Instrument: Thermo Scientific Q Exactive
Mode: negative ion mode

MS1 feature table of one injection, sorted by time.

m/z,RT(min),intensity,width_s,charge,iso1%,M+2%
182.057,10.24,8.5e4,6,-,-,-
217.108,10.24,6.1e4,9,-,-,-
218.043,10.24,6.0e4,9,-,-,-
112.937,10.24,5.8e4,9,-,-,-
315.114,10.24,4.9e4,6,-,-,-
182.009,10.24,4.5e4,10,-,-,-
154.966,10.24,4.3e4,6,-,-,-
281.039,10.24,4.0e4,9,-,-,-
278.065,10.24,4.0e4,7,-,-,-
243.124,10.24,3.9e4,7,-,-,-
201.077,10.24,3.8e4,31,-,-,-
171.066,10.26,2.7e5,9,-,-,-
117.929,10.26,1.9e5,14,-,-,-
127.077,10.26,1.4e5,10,-,-,-
99.926,10.26,1.3e5,12,-,-,-
108.022,10.26,1.3e5,9,-,-,-
171.041,10.26,9.8e4,7,-,-,-
224.056,10.26,9.7e4,7,-,-,-
192.061,10.26,6.1e4,6,-,-,-
109.029,10.26,5.7e4,7,-,-,-
272.883,10.26,5.5e4,21,-,-,-
189.077,10.26,4.8e4,14,-,-,-
152.072,10.26,4.7e4,10,-,-,-
159.041,10.26,4.3e4,6,-,-,-
110.025,10.26,4.2e4,23,-,-,-
118.927,10.26,4.2e4,13,-,-,-
215.093,10.26,4.1e4,9,-,-,-
213.077,10.26,3.9e4,11,-,-,-
348.140,10.29,3.1e5,9,1,10,-
136.892,10.29,1.8e5,14,-,-,-
160.089,10.29,1.4e5,7,-,-,-
114.934,10.29,8.0e4,13,-,-,-
135.030,10.29,8.0e4,19,-,-,-
283.142,10.29,5.9e4,9,-,-,-
135.895,10.29,5.4e4,19,-,-,-
139.043,10.29,5.1e4,10,-,-,-
115.921,10.29,4.9e4,21,-,-,-
287.065,10.29,4.6e4,9,-,-,-
157.050,10.29,4.4e4,51,-,-,-
221.093,10.29,4.2e4,9,-,-,-
81.046,10.29,3.9e4,47,-,-,-
173.082,10.31,1.9e5,9,-,-,-
240.155,10.31,5.9e4,7,-,-,-
72.993,10.36,1.1e5,70,-,-,-
235.072,10.38,1.9e5,9,-,-,-
122.072,10.38,7.3e4,9,-,-,-
166.062,10.38,6.2e4,11,-,-,-
313.120,10.41,2.8e5,9,1,16,-
236.953,10.41,7.5e4,32,-,-,-
432.084,10.41,5.3e4,10,-,-,-
76.970,10.43,3.3e5,20,-,-,-
145.014,10.43,1.8e5,13,-,-,-
180.038,10.43,4.5e4,7,-,-,-
351.100,10.43,3.8e4,9,-,-,-
130.061,10.45,1.3e5,97,-,-,-
72.009,10.45,5.6e4,53,-,-,-
236.024,10.45,5.3e4,28,-,-,-
180.030,10.45,4.9e4,85,-,-,-
234.088,10.45,4.3e4,75,-,-,-
281.108,10.48,2.5e5,13,1,14,-
356.029,10.48,2.2e5,16,1,12,36
789.235,10.48,1.4e5,13,1,34,-
278.044,10.48,1.0e5,19,-,-,-
251.097,10.48,6.3e4,14,-,-,-
132.057,10.48,5.2e4,9,-,-,-
249.981,10.48,5.2e4,10,-,-,-
105.046,10.48,4.6e4,36,-,-,-
338.056,10.48,4.5e4,16,-,-,-
366.150,10.48,4.3e4,19,-,-,-
250.981,10.48,4.0e4,17,-,-,-
586.178,10.50,4.5e5,13,1,26,-
181.064,10.50,3.3e5,14,1,13,-
399.096,10.50,2.0e5,13,-,-,-
107.050,10.50,1.7e5,17,-,-,-
276.054,10.50,1.5e5,14,-,-,-
134.061,10.50,1.4e5,16,-,-,-
216.043,10.50,9.6e4,11,-,-,-
441.081,10.50,9.4e4,14,-,-,-
162.056,10.50,8.5e4,14,-,-,-
417.060,10.50,8.2e4,11,-,-,-
279.992,10.50,6.5e4,10,-,-,-
101.061,10.52,4.2e5,98,1,8,-
238.025,10.52,3.8e5,19,1,11,33
354.032,10.52,1.9e5,13,-,-,-
82.030,10.52,8.9e4,68,-,-,-
133.053,10.52,6.7e4,13,-,-,-
218.022,10.52,6.5e4,27,-,-,-
602.153,10.52,6.3e4,11,-,-,-
136.077,10.52,5.6e4,13,-,-,-
91.030,10.52,4.8e4,19,-,-,-
181.147,10.55,1.1e5,11,-,-,-
117.035,10.55,7.6e4,14,-,-,-
468.100,10.55,6.6e4,19,-,-,-
443.078,10.55,4.1e4,10,-,-,-
72.009,10.57,5.1e4,30,-,-,-
278.001,10.59,1.2e5,23,-,-,-
608.160,10.59,7.8e4,17,1,35,-
421.078,10.59,6.8e4,19,-,-,-
465.125,10.59,4.2e4,16,-,-,-
300.026,10.59,3.8e4,31,-,-,-
112.052,10.62,3.5e5,54,-,-,-
196.994,10.62,1.5e5,44,-,-,-
235.954,10.62,1.2e5,29,-,-,-
176.984,10.62,1.0e5,68,-,-,-
344.073,10.62,9.0e4,30,-,-,-
198.954,10.62,7.2e4,77,-,-,-
208.935,10.62,6.5e4,40,-,-,-
427.086,10.64,9.3e4,24,1,18,-
115.004,10.64,7.1e4,10,-,-,-
245.043,10.67,2.7e5,9,-,-,-
107.036,10.67,5.2e4,9,-,-,-
96.985,10.67,4.8e4,44,-,-,-
179.990,10.69,3.3e5,11,-,-,-
284.052,10.69,2.8e5,31,-,-,-
140.964,10.69,6.8e4,11,-,-,-
94.951,10.69,5.8e4,21,-,-,-
214.072,10.69,3.8e4,33,-,-,-
242.041,10.71,1.3e5,23,-,-,-
180.145,10.74,3.2e5,9,-,-,-
159.066,10.74,7.8e4,24,-,-,-
420.105,10.74,6.1e4,13,-,-,-
324.044,10.74,5.7e4,26,-,-,-
366.055,10.74,4.0e4,21,-,-,-
130.135,10.76,1.8e5,17,-,-,-
308.013,10.76,1.6e5,26,-,-,-
130.040,10.76,1.5e5,11,-,-,-
260.007,10.76,6.8e4,20,-,-,-
379.091,10.76,6.7e4,14,-,-,-
348.005,10.76,5.0e4,33,-,-,-
534.151,10.79,7.4e4,17,-,-,-
119.947,10.81,8.3e4,54,-,-,-
87.020,10.81,4.4e4,94,-,-,-
173.045,10.81,3.8e4,23,-,-,-
134.865,10.83,6.5e4,18,-,-,-
258.921,10.83,5.6e4,40,-,-,-
234.008,10.83,4.1e4,17,-,-,-
299.136,10.83,4.0e4,13,-,-,-
200.054,10.86,2.3e5,17,-,-,-
289.070,10.86,1.8e5,11,-,-,-
225.015,10.86,1.4e5,20,-,-,-
161.045,10.86,8.0e4,13,-,-,-
232.050,10.86,7.2e4,15,-,-,-
134.973,10.86,5.9e4,40,-,-,-
164.035,10.86,4.5e4,52,-,-,-
221.053,10.86,4.3e4,21,-,-,-
124.052,10.86,4.3e4,27,-,-,-
80.917,10.86,4.2e4,43,-,-,-
212.060,10.88,3.9e5,14,-,-,-
292.034,10.88,3.7e5,15,1,11,49
349.092,10.88,3.6e5,10,1,9,34
233.151,10.88,1.5e5,10,-,-,-
132.868,10.88,1.2e5,17,-,-,-
274.061,10.88,9.6e4,11,-,-,-
258.083,10.88,9.3e4,18,-,-,-
254.107,10.88,8.2e4,11,-,-,-
232.012,10.88,8.2e4,15,-,-,-
214.049,10.88,8.2e4,14,-,-,-
291.066,10.88,7.2e4,10,-,-,-
222.016,10.88,7.0e4,25,-,-,-
262.028,10.88,6.8e4,14,-,-,-
127.897,10.88,6.1e4,14,-,-,-
134.866,10.88,5.4e4,15,-,-,-
319.127,10.88,5.2e4,15,-,-,-
92.928,10.88,4.2e4,20,-,-,-
147.946,10.88,4.1e4,28,-,-,-
236.096,10.88,3.9e4,10,-,-,-
123.902,10.90,3.9e5,20,-,-,-
95.980,10.90,2.4e5,76,-,-,-
125.900,10.90,1.9e5,20,-,-,-
125.899,10.90,1.4e5,20,-,-,-
190.040,10.90,9.1e4,15,-,-,-
122.022,10.90,9.1e4,25,-,-,-
114.056,10.90,6.3e4,26,-,-,-
232.979,10.90,5.4e4,74,-,-,-
122.967,10.90,4.9e4,31,-,-,-
80.012,10.90,4.5e4,37,-,-,-
238.067,10.93,8.0e4,14,-,-,-
166.014,10.93,7.9e4,43,-,-,-
234.041,10.93,4.0e4,8,-,-,-
76.970,10.95,4.0e5,58,-,-,-
85.029,10.95,1.6e5,118,-,-,-
114.937,10.95,7.4e4,17,-,-,-
225.052,10.95,4.3e4,20,-,-,-
331.094,10.95,4.0e4,4,-,-,-
170.082,10.95,3.9e4,25,-,-,-
219.175,10.97,1.8e5,155,-,-,-
130.134,10.97,1.7e5,21,-,-,-
172.142,10.97,4.9e4,54,-,-,-
157.098,11.00,1.0e5,17,-,-,-
87.045,11.02,3.5e5,146,-,-,-
116.972,11.02,7.0e4,41,-,-,-
101.981,11.02,5.3e4,40,-,-,-
116.086,11.04,1.0e5,11,-,-,-
155.083,11.04,6.5e4,11,-,-,-
112.986,11.07,2.7e5,115,-,-,-
138.020,11.07,2.5e5,283,-,-,-
109.041,11.07,1.2e5,108,-,-,-
116.062,11.07,1.1e5,9,-,-,-
211.000,11.07,1.0e5,48,-,-,-
107.036,11.07,7.2e4,6,-,-,-
180.926,11.07,4.7e4,37,-,-,-
112.052,11.09,3.4e5,37,-,-,-
131.035,11.09,3.2e5,11,-,-,-
100.986,11.09,1.3e5,44,-,-,-
101.061,11.11,4.2e5,124,-,-,-
141.071,11.11,7.9e4,46,-,-,-
95.010,11.11,6.6e4,48,-,-,-
173.957,11.11,4.6e4,74,-,-,-
96.977,11.14,1.6e5,74,-,-,-
130.135,11.14,1.4e5,49,-,-,-
183.005,11.14,1.1e5,78,-,-,-
144.975,11.14,9.1e4,36,-,-,-
294.904,11.14,6.1e4,20,-,-,-
206.950,11.14,4.1e4,21,-,-,-
204.913,11.16,5.7e4,19,-,-,-
162.960,11.19,3.0e5,33,-,-,-
270.943,11.19,9.0e4,24,-,-,-
182.988,11.19,5.2e4,41,-,-,-
172.958,11.21,4.1e5,74,-,-,-
181.009,11.21,3.5e5,40,-,-,-
154.947,11.21,2.7e5,74,-,-,-
204.971,11.21,2.3e5,27,-,-,-
228.932,11.21,1.8e5,24,-,-,-
188.939,11.24,1.7e5,24,-,-,-
143.991,11.26,7.0e4,33,-,-,-
286.974,11.26,5.4e4,20,-,-,-
310.935,11.26,3.8e4,21,-,-,-
145.051,11.28,1.3e5,13,-,-,-
246.981,11.28,9.3e4,34,-,-,-
159.015,11.28,4.7e4,29,-,-,-
136.892,11.33,1.4e5,16,-,-,-
236.953,11.33,8.2e4,10,-,-,-
195.906,11.33,6.8e4,21,-,-,-
120.987,11.33,4.9e4,21,-,-,-
116.035,11.33,4.7e4,9,-,-,-
135.895,11.33,4.7e4,29,-,-,-
130.040,11.35,1.4e5,21,-,-,-
156.998,11.35,6.2e4,81,-,-,-
116.032,11.38,3.1e5,13,-,-,-
283.998,11.38,4.8e4,8,-,-,-
115.921,11.38,4.1e4,20,-,-,-
130.040,11.40,1.3e5,10,-,-,-
77.015,11.40,1.3e5,16,-,-,-
219.010,11.40,7.8e4,4,-,-,-
475.133,11.43,1.3e5,18,-,-,-
140.964,11.43,8.9e4,20,-,-,-
247.947,11.43,8.8e4,13,-,-,-
288.054,11.43,6.4e4,8,-,-,-
199.098,11.43,3.9e4,17,-,-,-
407.136,11.43,3.8e4,22,-,-,-
104.034,11.45,3.9e5,7,-,-,-
248.973,11.45,8.1e4,115,-,-,-
145.003,11.45,7.8e4,18,-,-,-
94.039,11.47,2.0e5,7,-,-,-
343.065,11.47,5.6e4,8,-,-,-
128.005,11.47,5.2e4,17,-,-,-
101.013,11.47,4.3e4,10,-,-,-
303.159,11.47,4.0e4,13,-,-,-
359.125,11.49,3.7e5,24,1,24,-
145.030,11.49,3.5e5,39,-,-,-
207.058,11.49,2.8e5,36,-,-,-
251.048,11.49,1.2e5,21,-,-,-
265.148,11.49,8.0e4,14,-,-,-
95.976,11.49,7.7e4,19,-,-,-
116.972,11.49,7.6e4,11,-,-,-
158.127,11.49,7.5e4,115,-,-,-
259.077,11.49,4.8e4,29,-,-,-
124.052,11.49,4.2e4,74,-,-,-
76.039,11.52,3.8e5,8,-,-,-
156.027,11.52,3.7e5,35,-,-,-
112.052,11.52,3.4e5,11,-,-,-
131.035,11.52,1.8e5,10,-,-,-
413.116,11.52,8.0e4,26,-,-,-
116.969,11.52,5.1e4,13,-,-,-
545.208,11.52,4.5e4,21,-,-,-
92.023,11.52,4.5e4,18,-,-,-
225.054,11.54,1.4e5,7,-,-,-
219.046,11.54,1.1e5,8,-,-,-
90.046,11.54,6.2e4,22,-,-,-
301.152,11.54,5.9e4,19,-,-,-
114.016,11.54,4.6e4,8,-,-,-
119.048,11.54,4.1e4,18,-,-,-
105.072,11.56,2.6e5,21,-,-,-
380.153,11.56,1.5e5,24,-,-,-
334.128,11.56,1.2e5,15,-,-,-
365.147,11.56,1.1e5,10,-,-,-
269.059,11.56,9.1e4,15,-,-,-
358.113,11.56,7.5e4,7,-,-,-
93.039,11.56,6.9e4,7,-,-,-
136.102,11.56,6.8e4,19,-,-,-
180.060,11.56,6.4e4,19,-,-,-
85.018,11.56,6.4e4,15,-,-,-
250.076,11.59,1.8e5,24,-,-,-
113.024,11.59,1.6e5,31,-,-,-
130.041,11.59,1.3e5,24,-,-,-
132.092,11.59,7.6e4,7,-,-,-
168.070,11.59,5.2e4,14,-,-,-
227.005,11.59,4.7e4,40,-,-,-
228.205,11.59,4.5e4,14,-,-,-
174.037,11.61,2.3e5,28,-,-,-
99.027,11.61,1.7e5,18,-,-,-
158.939,11.61,1.7e5,31,-,-,-
225.054,11.61,9.0e4,4,-,-,-
326.097,11.61,7.3e4,14,-,-,-
222.943,11.61,7.2e4,28,-,-,-
353.149,11.61,5.7e4,14,-,-,-
154.001,11.61,5.5e4,15,-,-,-
371.391,11.63,2.3e5,10,-,-,-
379.384,11.63,2.2e5,15,-,-,-
220.949,11.63,2.0e5,18,-,-,-
221.159,11.63,1.6e5,8,-,-,-
116.112,11.63,1.3e5,10,-,-,-
185.040,11.63,1.2e5,17,-,-,-
563.230,11.63,1.2e5,19,-,-,-
228.082,11.63,1.1e5,22,-,-,-
567.233,11.63,1.0e5,29,-,-,-
130.135,11.63,1.0e5,25,-,-,-
185.113,11.63,9.4e4,15,-,-,-
232.085,11.63,8.7e4,17,-,-,-
275.108,11.63,8.5e4,7,-,-,-
298.160,11.63,6.3e4,19,-,-,-
222.057,11.63,5.7e4,14,-,-,-
543.192,11.63,5.4e4,18,-,-,-
121.042,11.63,4.4e4,10,-,-,-
564.233,11.66,4.3e5,26,-,-,-
309.132,11.66,3.8e5,19,-,-,-
369.153,11.66,3.8e5,18,-,-,-
110.045,11.66,3.0e5,14,-,-,-
120.057,11.66,2.9e5,22,-,-,-
316.171,11.66,2.6e5,21,-,-,-
104.062,11.66,2.3e5,21,-,-,-
205.051,11.66,2.3e5,31,-,-,-
357.109,11.66,2.1e5,21,-,-,-
183.993,11.66,2.0e5,17,-,-,-
76.028,11.66,2.0e5,21,-,-,-
120.045,11.66,1.9e5,24,-,-,-
232.077,11.66,1.9e5,19,-,-,-
184.152,11.66,1.8e5,21,-,-,-
71.013,11.66,1.5e5,29,-,-,-
161.045,11.66,1.2e5,24,-,-,-
107.042,11.66,1.2e5,21,-,-,-
90.028,11.66,1.2e5,10,-,-,-
331.114,11.66,8.0e4,25,-,-,-
461.148,11.66,6.6e4,11,-,-,-
287.090,11.66,6.5e4,25,-,-,-
307.113,11.66,6.4e4,15,-,-,-
135.030,11.66,6.2e4,21,-,-,-
378.383,11.66,5.9e4,25,-,-,-
71.032,11.66,5.8e4,19,-,-,-
579.226,11.66,5.4e4,10,-,-,-
308.129,11.66,5.4e4,18,-,-,-
393.142,11.68,4.4e5,26,-,-,-
564.225,11.68,4.0e5,28,-,-,-
211.073,11.68,3.7e5,22,-,-,-
370.930,11.68,2.9e5,14,-,-,-
243.091,11.68,2.7e5,19,-,-,-
453.163,11.68,2.7e5,22,-,-,-
88.040,11.68,2.7e5,19,-,-,-
378.908,11.68,2.7e5,19,-,-,-
239.077,11.68,2.5e5,18,-,-,-
153.059,11.68,2.4e5,22,-,-,-
371.387,11.68,2.4e5,19,-,-,-
373.126,11.68,2.4e5,25,-,-,-
125.053,11.68,2.1e5,19,-,-,-
430.177,11.68,1.9e5,15,-,-,-
249.069,11.68,1.3e5,31,-,-,-
156.067,11.68,1.0e5,29,-,-,-
619.244,11.68,9.7e4,13,-,-,-
343.074,11.68,9.6e4,24,-,-,-
372.160,11.68,9.4e4,10,-,-,-
138.056,11.68,9.2e4,13,-,-,-
392.138,11.68,9.1e4,7,-,-,-
195.051,11.68,8.8e4,6,-,-,-
116.034,11.68,8.6e4,15,-,-,-
182.066,11.68,8.1e4,15,-,-,-
230.078,11.68,6.9e4,19,-,-,-
452.159,11.68,6.3e4,11,-,-,-
377.913,11.68,6.2e4,29,-,-,-
557.243,11.68,5.6e4,11,-,-,-
117.033,11.70,3.9e5,22,-,-,-
102.046,11.70,3.9e5,24,-,-,-
186.077,11.70,2.4e5,19,-,-,-
169.070,11.70,2.3e5,22,-,-,-
370.934,11.70,2.1e5,21,-,-,-
378.913,11.70,2.1e5,24,-,-,-
365.140,11.70,2.1e5,14,-,-,-
158.034,11.70,1.8e5,41,-,-,-
219.010,11.70,1.6e5,28,-,-,-
86.051,11.70,1.5e5,17,-,-,-
130.060,11.70,1.5e5,7,-,-,-
278.118,11.70,1.3e5,17,-,-,-
151.059,11.70,1.3e5,21,-,-,-
152.056,11.70,9.6e4,15,-,-,-
215.033,11.70,8.6e4,22,-,-,-
210.076,11.70,7.6e4,14,-,-,-
116.025,11.70,7.5e4,21,-,-,-
266.076,11.70,6.7e4,12,-,-,-
138.067,11.70,6.5e4,17,-,-,-
350.155,11.70,6.1e4,15,-,-,-
283.053,11.70,5.9e4,22,-,-,-
